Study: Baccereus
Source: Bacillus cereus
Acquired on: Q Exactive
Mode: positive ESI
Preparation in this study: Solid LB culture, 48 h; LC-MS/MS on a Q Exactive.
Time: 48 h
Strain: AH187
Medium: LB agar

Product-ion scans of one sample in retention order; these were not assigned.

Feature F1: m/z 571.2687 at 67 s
116.071 6
143.045 4
185.056 7
187.108 100
240.098 6
258.108 4
268.093 27
286.103 11
339.166 7
367.162 11
385.172 2

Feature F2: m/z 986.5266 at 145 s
102.055 3
120.081 16
136.076 3
183.113 7
199.108 16
217.134 22
227.103 26
229.119 22
229.154 30
245.132 15
249.160 8
263.140 6
277.154 7
344.182 29
374.169 12
376.223 5
491.178 3
491.250 100

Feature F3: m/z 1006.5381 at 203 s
80.938 3
183.149 29
188.070 4
205.098 4
222.982 4
256.054 4
266.113 36
302.150 37
351.203 100
379.198 46
391.010 4
398.184 5
416.192 17
450.271 25
478.267 39
925.772 4
953.841 4

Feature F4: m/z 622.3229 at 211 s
159.876 2
217.134 2
229.155 3
235.106 4
235.143 3
281.146 4
378.201 19
472.470 2
475.253 55
622.322 100

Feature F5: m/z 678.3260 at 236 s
116.071 20
180.039 2
183.149 53
211.144 42
229.155 4
230.056 12
258.051 22
307.119 3
325.129 100
326.207 13
353.124 41
450.181 11

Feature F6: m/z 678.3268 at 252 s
86.097 3
95.013 2
116.071 34
183.149 88
211.144 74
229.155 3
258.051 76
269.066 3
280.837 2
325.130 100
326.208 17
353.125 51
450.178 14

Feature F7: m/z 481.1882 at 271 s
154.941 40
172.952 69
180.907 4
186.223 4
190.963 22
210.968 39
228.979 78
246.989 22
285.004 21
295.702 5
303.014 8
330.714 5
351.125 20
369.135 8
407.151 62
425.161 63
481.188 100

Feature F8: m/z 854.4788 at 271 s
97.101 3
109.101 2
155.010 4
198.053 2
240.233 6
271.227 100
351.194 5
394.236 21
412.246 17

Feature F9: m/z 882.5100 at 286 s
116.012 2
285.242 100
365.210 4
408.250 20
426.262 17
563.915 3
591.063 3
736.658 3

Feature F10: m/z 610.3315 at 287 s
222.111 3
226.105 9
240.121 2
264.121 2
326.158 26
335.157 6
336.179 4
340.174 3
379.222 1
411.210 4
425.226 24
482.817 1
511.260 4
539.294 27
564.134 1
610.332 100

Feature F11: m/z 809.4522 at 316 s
222.111 1
240.121 6
264.120 1
308.148 3
321.142 4
335.158 4
336.178 4
354.189 21
407.215 4
425.226 26
435.211 4
506.245 3
521.286 2
525.279 11
592.321 3
624.347 16
738.415 10
809.452 100

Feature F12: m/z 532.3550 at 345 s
91.914 5
263.046 22
279.234 4
319.109 42
375.171 100
402.323 5
431.235 50
487.298 32
532.353 28
